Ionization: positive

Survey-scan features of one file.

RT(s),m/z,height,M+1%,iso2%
133,307.094,6.3e7,18,7
133,307.090,1.6e7,10,26
133,613.184,4.9e6,-,-
133,153.549,4.3e6,11,-
133,308.098,3.3e6,19,12
136,153.548,3.5e6,14,-
136,489.050,2.0e6,-,-
136,259.092,1.5e6,-,-
139,265.085,4.5e6,-,-
139,145.380,1.4e6,-,-
142,380.112,1.6e7,15,-
142,308.099,6.0e6,-,-
145,309.111,2.3e7,-,-
148,309.106,2.4e6,-,-
148,539.877,1.5e6,-,-
152,210.061,3.2e7,7,-
152,291.011,2.9e7,-,-
152,402.088,9.4e6,-,-
152,437.973,9.3e6,14,-
152,407.043,4.5e6,-,-
152,215.016,3.2e6,-,-
152,193.034,3.0e6,-,-
152,469.149,2.7e6,-,-
155,308.021,2.2e6,-,-
155,210.058,1.9e6,-,-
155,535.950,1.9e6,21,-
155,385.061,1.7e6,-,-
158,358.113,2.1e7,14,-
158,166.086,7.4e6,8,-
158,193.034,2.2e6,-,-
158,447.347,1.4e6,-,-
161,291.951,4.3e6,8,-
161,227.983,4.0e6,-,-
161,167.090,2.0e6,-,-
164,166.085,1.5e6,-,-
164,426.116,1.4e6,-,-
164,145.378,1.4e6,-,-
167,166.086,6.0e6,9,-
167,287.980,1.5e6,-,-
170,332.978,7.2e6,-,-
174,227.983,1.3e7,-,-
174,186.956,5.4e6,6,-
174,291.951,5.3e6,11,-
174,236.939,2.3e6,-,-
177,447.347,3.6e6,30,-
180,247.058,5.0e6,-,-
180,199.029,1.4e6,-,-
183,186.956,6.1e6,6,-
183,307.096,2.7e6,-,-
183,210.061,2.6e6,-,-
186,247.129,5.5e7,11,1
189,247.129,4.9e7,12,1
189,419.316,8.2e6,32,-
193,447.347,5.4e6,30,7
193,391.284,1.5e6,-,-
193,145.376,1.4e6,-,-
196,199.988,6.2e6,6,-
196,228.967,2.3e6,10,-
196,210.061,2.0e6,-,-
199,236.939,4.5e6,-,-
199,328.139,1.3e6,-,-
202,227.983,1.8e7,8,2
205,182.985,4.7e6,9,10
205,228.967,3.1e6,7,-
205,303.884,1.6e6,-,-
205,199.987,1.5e6,-,-
205,269.993,1.3e6,-,-
208,227.983,1.8e7,8,2
208,199.988,7.0e6,-,-
208,236.939,4.5e6,5,-
211,280.103,3.7e6,14,-
215,139.550,2.3e6,-,-
215,145.373,1.4e6,-,-
218,279.101,5.8e7,11,4
218,279.096,8.3e6,6,29
218,139.552,2.8e6,-,-
221,279.098,1.3e7,-,-
224,436.138,2.4e6,21,-
227,282.910,1.6e6,-,-
230,184.986,2.0e6,14,-
230,291.951,1.9e6,-,-
230,199.988,1.4e6,-,-
233,186.956,9.4e6,6,-
233,419.316,7.0e6,-,-
233,214.003,1.3e6,-,-
237,236.939,7.4e6,-,-
237,332.978,1.8e6,-,-
237,448.350,1.6e6,-,-
240,199.029,1.9e6,11,-
240,264.933,1.4e6,-,-
243,186.956,1.6e6,20,-
246,447.347,4.1e6,-,-
246,184.985,2.0e6,-,-
249,186.956,1.1e7,3,-
249,420.319,2.2e6,-,-
249,228.986,1.8e6,-,-
249,223.988,1.5e6,-,-
252,225.987,1.5e6,-,-
255,282.910,2.2e6,-,-
259,332.978,1.4e6,-,-
